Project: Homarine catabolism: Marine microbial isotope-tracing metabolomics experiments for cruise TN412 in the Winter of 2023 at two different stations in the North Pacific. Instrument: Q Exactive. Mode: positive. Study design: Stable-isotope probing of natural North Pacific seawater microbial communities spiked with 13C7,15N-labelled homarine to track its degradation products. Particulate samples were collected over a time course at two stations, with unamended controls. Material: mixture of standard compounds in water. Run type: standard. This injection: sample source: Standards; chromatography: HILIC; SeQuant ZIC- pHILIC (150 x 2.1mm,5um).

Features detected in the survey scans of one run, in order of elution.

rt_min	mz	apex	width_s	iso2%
7.23	100.051	1.1e5	11	-
7.23	96.056	9.3e4	8	-
7.23	129.066	9.1e4	9	-
7.23	224.114	8.5e4	16	-
7.23	111.067	6.0e4	23	-
7.23	172.109	5.9e4	6	-
7.23	195.123	5.9e4	54	-
7.23	105.045	5.8e4	12	-
7.23	115.050	4.9e4	9	-
7.23	91.051	4.4e4	39	-
7.23	313.143	4.2e4	48	-
7.23	198.124	4.1e4	16	-
7.23	244.118	3.8e4	6	-
7.23	270.148	3.8e4	9	-
7.23	199.180	2.9e4	14	-
7.24	125.108	8.8e4	71	-
7.24	370.115	4.5e4	21	-
7.24	392.287	4.0e4	55	-
7.24	227.185	3.0e4	27	-
7.26	148.048	6.4e4	13	-
7.26	88.113	6.0e4	53	-
7.26	242.223	4.9e4	29	-
7.26	319.054	4.7e4	16	-
7.26	166.064	4.6e4	19	-
7.27	90.092	1.2e5	157	-
7.27	72.045	3.5e4	9	-
7.27	67.042	2.8e4	9	-
7.29	226.180	4.4e4	16	-
7.29	330.264	3.0e4	10	-
7.30	124.042	5.3e4	15	-
7.30	423.183	4.4e4	33	-
7.30	279.159	4.2e4	25	-
7.32	130.159	9.9e4	75	-
7.32	112.051	6.0e4	9	-
7.32	399.109	4.6e4	16	-
7.33	77.080	2.1e5	5	-
7.33	166.050	2.9e4	6	-
7.33	112.025	2.7e4	14	-
7.35	112.175	4.7e4	20	-
7.35	383.400	3.9e4	17	-
7.35	228.232	3.7e4	15	-
7.35	466.098	3.4e4	14	-
7.35	186.222	2.9e4	5	-
7.36	354.051	2.1e5	22	-
7.36	355.934	3.5e4	18	-
7.36	226.053	3.0e4	5	-
7.38	268.140	1.7e5	13	-
7.38	193.095	1.5e5	18	-
7.38	148.039	2.7e4	7	-
7.40	234.185	5.0e4	16	-
7.40	335.978	2.7e4	7	-
7.41	116.071	4.7e4	57	-
7.41	124.044	3.2e4	5	-
7.43	137.082	2.2e5	5	-
7.43	151.098	2.0e5	4	-
7.43	123.067	1.4e5	6	-
7.43	105.074	1.3e5	30	-
7.43	179.093	1.2e5	6	-
7.43	202.108	1.0e5	6	-
7.43	99.067	1.0e5	5	-
7.43	148.087	8.7e4	6	-
7.43	176.093	6.6e4	5	-
7.43	156.077	6.2e4	10	-
7.43	236.124	5.1e4	9	-
7.43	126.103	4.8e4	7	-
7.43	198.124	4.5e4	9	-
7.43	257.152	4.2e4	16	-
7.43	204.124	3.5e4	6	-
7.43	120.056	3.4e4	6	-
7.43	355.368	2.6e4	8	-
7.44	133.099	3.5e4	8	-
7.44	216.066	2.8e4	6	-
7.44	100.025	2.5e4	7	-
7.46	176.066	6.0e4	14	-
7.46	315.158	5.5e4	15	-
7.46	143.082	4.7e4	7	-
7.46	128.071	2.5e4	9	-
7.47	77.073	7.1e4	17	-
7.47	370.234	4.9e4	12	-
7.47	172.097	3.7e4	27	-
7.47	159.076	3.0e4	16	-
7.49	255.091	1.8e5	38	-
7.49	147.080	4.8e4	6	-
7.49	152.147	4.8e4	11	-
7.49	217.089	2.9e4	13	-
7.49	168.069	2.7e4	14	-
7.49	115.123	2.7e4	10	-
7.50	250.051	1.6e5	16	-
7.50	114.128	4.6e4	28	-
7.50	130.086	4.1e4	6	-
7.50	153.139	3.4e4	6	-
7.50	163.075	2.8e4	8	-
7.52	374.024	9.3e4	26	-
7.52	97.040	4.0e4	23	-
7.52	160.097	3.5e4	12	-
7.52	173.128	3.5e4	6	-
7.53	144.066	4.7e4	10	-
7.55	384.109	1.5e5	16	-
7.55	437.161	8.2e4	14	-
7.55	625.098	5.2e4	14	-
7.55	430.019	3.6e4	8	-
7.56	326.056	1.3e5	18	-
7.56	215.114	4.5e4	7	-
7.56	216.095	3.7e4	15	-
7.56	543.142	3.7e4	8	-
7.56	97.089	3.7e4	18	-
7.58	345.120	7.9e4	24	-
7.58	393.068	6.0e4	15	-
7.58	213.123	5.5e4	23	-
7.58	97.048	4.2e4	18	-
7.59	563.129	5.5e4	24	-
7.59	115.095	4.6e4	15	-
7.61	449.385	8.9e4	13	-
7.61	112.359	7.7e4	4	-
7.61	200.122	7.0e4	17	-
7.62	580.040	9.1e4	21	-
7.62	111.743	7.8e4	14	-
7.62	408.037	4.0e4	17	-
7.62	371.086	3.3e4	7	-
7.64	224.091	2.3e5	11	-
7.64	362.031	1.5e5	16	-
7.64	156.014	6.1e4	12	-
7.64	681.094	4.2e4	11	-
7.65	237.109	1.3e5	15	-
7.65	352.042	1.2e5	20	-
7.65	100.040	9.3e4	18	-
7.65	162.014	7.8e4	12	-
7.65	105.045	4.4e4	25	-
7.67	138.066	2.1e5	5	-
7.67	153.077	2.0e5	5	-
7.67	152.082	2.0e5	6	-
7.67	165.114	2.0e5	5	-
7.67	108.056	1.9e5	4	-
7.67	113.071	1.9e5	5	-
7.67	139.098	1.9e5	5	-
7.67	166.098	1.8e5	5	-
7.67	111.092	1.6e5	5	-
7.67	232.120	1.6e5	4	-
7.67	128.082	1.4e5	5	-
7.67	114.067	1.4e5	4	-
7.67	206.104	1.4e5	5	-
7.67	135.067	1.3e5	5	-
7.67	102.067	1.1e5	5	-
7.67	127.087	1.1e5	5	-
7.67	195.124	1.0e5	5	-
7.67	141.051	9.2e4	35	-
7.67	236.113	9.2e4	7	-
7.67	136.051	7.5e4	7	-
7.67	111.067	7.4e4	13	-
7.67	170.104	6.3e4	13	-
7.67	111.989	6.2e4	8	-
7.67	150.007	4.7e4	10	-
7.67	186.124	4.4e4	6	-
7.68	78.034	9.0e4	19	-
7.68	659.112	6.3e4	16	-
7.68	157.170	3.2e4	8	-
7.70	245.076	1.7e5	11	-
7.70	70.066	1.4e5	14	-
7.70	323.138	1.1e5	18	-
7.70	80.050	9.7e4	71	-
7.70	178.123	9.1e4	27	-
7.70	230.248	4.7e4	14	-
7.70	164.136	4.4e4	15	-
7.70	110.061	4.4e4	12	-
7.70	64.016	3.6e4	5	-
7.71	72.081	2.1e5	19	-
7.71	112.087	1.9e5	4	-
7.71	94.066	1.8e5	6	-
7.71	69.045	8.9e4	11	-
7.71	125.108	8.7e4	102	-
7.71	405.161	6.1e4	15	-
7.71	141.113	4.8e4	46	-
7.71	77.039	4.1e4	5	-
7.71	227.182	3.5e4	21	-
7.71	73.040	2.7e4	4	-
7.73	120.064	3.7e4	5	-
7.73	215.114	3.4e4	16	-
7.74	158.154	3.0e4	7	-
7.76	427.143	3.0e4	10	-
7.78	97.040	6.0e4	25	-
7.78	290.269	5.1e4	23	-
7.78	140.107	4.1e4	15	-
7.78	107.071	3.9e4	8	-
7.78	89.080	3.5e4	7	-
7.78	234.185	3.3e4	17	-
7.79	126.092	4.9e4	14	-
7.79	226.180	3.7e4	9	-
7.79	97.089	3.6e4	12	-
7.79	384.359	3.4e4	7	-
7.79	103.055	3.2e4	8	-
7.81	147.080	3.2e4	7	-
7.81	115.095	2.5e4	7	-
7.82	154.072	9.5e4	17	-
7.82	275.091	4.7e4	18	-
7.82	159.077	3.1e4	12	-
7.84	492.324	4.1e4	6	-
7.84	217.089	2.7e4	7	-
7.84	84.081	2.6e4	6	-
7.85	272.970	1.9e5	26	-
7.85	128.954	1.3e5	16	-
7.85	212.033	5.6e4	8	-
7.85	166.065	5.0e4	13	-
7.85	172.097	3.1e4	9	-
7.87	122.006	3.8e4	10	-
7.87	313.996	3.0e4	7	-
7.88	137.082	2.3e5	4	-
7.88	136.087	1.2e5	7	-
7.88	100.051	8.2e4	11	-
7.88	149.082	8.2e4	11	-
7.88	99.067	8.1e4	15	-
7.88	182.104	6.9e4	16	-
7.88	129.066	6.0e4	11	-
7.88	87.092	5.8e4	8	-
7.88	143.082	5.8e4	9	-
7.88	240.109	4.1e4	7	-
7.88	94.546	4.0e4	6	-
7.88	315.301	3.0e4	11	-
7.88	172.109	2.9e4	7	-
7.90	109.076	6.8e4	11	-
7.90	64.016	4.9e4	14	-
7.90	241.003	4.6e4	12	-
7.91	123.067	1.2e5	5	-
7.91	128.082	1.2e5	7	-
7.91	114.066	1.1e5	5	-
7.91	152.082	1.1e5	9	-
7.91	152.047	6.6e4	28	-
7.91	228.232	4.4e4	19	-
7.93	105.074	1.6e5	30	-
7.93	191.111	6.1e4	17	-
7.94	338.056	5.9e4	22	-
7.94	324.077	5.7e4	64	-
7.94	166.050	5.3e4	15	-
7.94	399.109	5.1e4	17	-
7.94	341.103	4.3e4	12	-
7.96	312.040	1.4e5	19	-
7.96	382.058	1.2e5	10	-
7.96	315.158	9.0e4	10	-
7.96	398.185	6.4e4	25	-
7.96	383.218	5.6e4	38	-
7.96	244.118	5.1e4	17	-
7.96	116.071	5.0e4	22	-
7.96	112.421	4.6e4	11	-
7.96	118.123	4.6e4	15	-
7.96	257.153	4.4e4	12	-
7.96	60.058	4.3e4	11	-
7.97	206.103	8.5e4	15	-
7.97	231.028	8.4e4	8	-
7.97	464.081	6.7e4	13	-
7.97	343.295	6.2e4	20	-
7.97	84.064	4.8e4	23	-
7.97	342.202	4.7e4	5	-
7.97	222.113	4.5e4	13	-
7.97	259.148	4.1e4	13	-
7.99	269.035	1.1e5	25	-
7.99	96.081	8.0e4	52	-
7.99	118.019	5.8e4	7	-
7.99	256.165	5.4e4	39	-
8.00	318.950	9.2e4	7	-
8.00	136.022	8.2e4	10	-
8.00	284.295	8.2e4	18	-
8.00	610.214	5.5e4	8	-
8.02	235.165	6.9e4	9	-
8.02	251.985	5.6e4	59	-
8.02	139.050	5.5e4	29	-
8.02	111.805	5.2e4	16	-
8.04	204.123	1.6e5	18	-
8.04	117.754	1.3e5	11	-
8.04	118.420	1.2e5	8	-
8.05	423.183	7.1e4	27	-
8.05	60.057	4.4e4	11	-
8.07	127.073	1.1e5	30	-
8.07	210.058	5.9e4	74	-
8.07	215.088	5.4e4	27	-
8.08	332.074	1.1e5	22	-
8.08	336.326	6.0e4	13	-
8.08	198.185	4.3e4	30	-
8.10	118.154	1.2e5	12	-
8.10	117.991	7.0e4	14	-
8.10	339.264	5.0e4	41	-
8.11	140.082	2.3e5	5	-
8.11	296.123	9.9e4	24	-
8.11	176.093	4.3e4	7	-
8.11	199.181	4.0e4	20	-
8.14	144.066	1.8e5	27	-
8.14	379.147	6.5e4	18	-
8.14	153.139	4.3e4	9	-
8.16	186.061	1.2e5	15	-
8.16	185.027	9.0e4	17	-
8.16	110.097	8.3e4	16	-
8.16	290.269	5.7e4	22	-
8.16	166.050	5.0e4	41	-
8.17	558.185	1.3e5	12	-
8.17	326.157	1.1e5	13	-
8.17	528.191	7.4e4	21	-
8.17	112.062	4.7e4	5	-
8.17	329.280	4.6e4	11	-
8.19	535.201	2.2e5	12	-
8.19	501.174	1.8e5	15	-
8.19	479.192	1.5e5	12	-
8.19	174.039	1.2e5	17	-
8.19	134.032	6.3e4	22	-
8.20	153.041	1.4e5	16	-
8.20	352.171	1.3e5	17	-
8.20	331.112	1.1e5	12	-
8.20	269.101	1.1e5	17	-
8.20	213.094	9.0e4	91	-
8.20	154.061	7.0e4	18	-
8.20	573.156	5.4e4	10	-
8.20	160.097	3.5e4	8	-
8.22	339.176	2.3e5	26	-
8.22	231.098	2.1e5	31	-
8.22	110.035	1.7e5	17	-
8.22	445.165	1.1e5	31	-
8.22	267.092	8.1e4	9	-
8.22	561.215	7.8e4	16	-
8.22	216.067	4.8e4	19	-
8.22	198.124	3.9e4	8	-
8.22	343.295	3.9e4	16	-
8.22	227.178	3.4e4	5	-
8.23	355.171	7.9e4	27	-
8.23	312.068	7.3e4	13	-
8.23	191.111	6.6e4	61	-
8.23	356.122	5.6e4	11	-
8.23	610.214	5.5e4	11	-
8.23	196.081	3.6e4	23	-
8.23	150.027	3.3e4	6	-
8.23	134.046	2.6e4	7	-
8.25	168.065	7.1e4	28	-
8.25	177.055	6.1e4	22	-
8.25	130.086	4.1e4	26	-
8.25	226.107	3.8e4	7	-
8.25	228.232	3.8e4	30	-
8.26	141.000	2.2e5	78	-
8.26	145.047	1.0e5	7	-
8.26	126.055	6.1e4	38	-
8.26	107.071	3.7e4	20	-
8.26	154.044	2.7e4	7	-
8.28	338.082	1.0e5	21	-
8.28	216.095	5.0e4	20	-
8.28	384.358	3.8e4	10	-
8.28	97.029	2.9e4	7	-
8.31	102.067	2.3e5	4	-
8.31	151.098	2.3e5	5	-
8.31	99.067	1.9e5	5	-
8.31	138.066	1.6e5	5	-
8.31	155.093	1.6e5	3	-
8.31	170.092	1.6e5	3	-
8.31	141.077	1.5e5	5	-
8.31	181.108	1.3e5	4	-
8.31	165.114	1.2e5	8	-
8.31	195.088	1.1e5	9	-
8.31	163.098	1.1e5	5	-
8.31	109.076	7.0e4	17	-
8.31	236.114	6.2e4	12	-
8.31	233.113	5.5e4	5	-
8.31	134.071	5.5e4	15	-
8.31	226.180	4.6e4	20	-
8.31	120.056	3.4e4	22	-
8.31	215.102	3.3e4	15	-
8.31	175.071	3.1e4	15	-
8.33	127.050	4.1e4	34	-
8.33	492.324	3.3e4	12	-
8.33	316.188	3.3e4	21	-
8.33	93.045	3.0e4	32	-
8.34	291.070	7.0e4	18	-
8.34	269.088	4.1e4	8	-
8.34	139.988	3.0e4	5	-
8.34	85.051	2.9e4	9	-
8.36	163.075	3.6e4	23	-
8.36	112.062	3.0e4	13	-
8.36	106.074	2.5e4	8	-
8.37	113.046	9.1e4	21	-
8.37	223.096	4.1e4	17	-
8.39	155.093	2.3e5	7	-
8.39	170.092	2.2e5	7	-
8.39	179.093	2.2e5	7	-
8.39	156.077	2.0e5	4	-
8.39	114.066	2.0e5	5	-
8.39	116.082	2.0e5	6	-
8.39	149.082	1.9e5	7	-
8.39	128.082	1.8e5	6	-
8.39	89.071	1.8e5	4	-
8.39	166.098	1.8e5	4	-
8.39	100.051	1.8e5	4	-
8.39	164.093	1.7e5	5	-
8.39	167.093	1.7e5	8	-
8.39	115.087	1.7e5	7	-
8.39	208.119	1.7e5	8	-
8.39	193.108	1.6e5	7	-
8.39	152.082	1.5e5	7	-
8.39	139.098	1.5e5	12	-
8.39	108.056	1.5e5	4	-
8.39	165.077	1.4e5	5	-
8.39	194.104	1.4e5	5	-
8.39	145.097	1.4e5	7	-
8.39	131.082	1.3e5	11	-
8.39	181.108	1.3e5	7	-
8.39	100.040	1.2e5	13	-
8.39	138.102	1.2e5	8	-
8.39	144.077	1.2e5	5	-
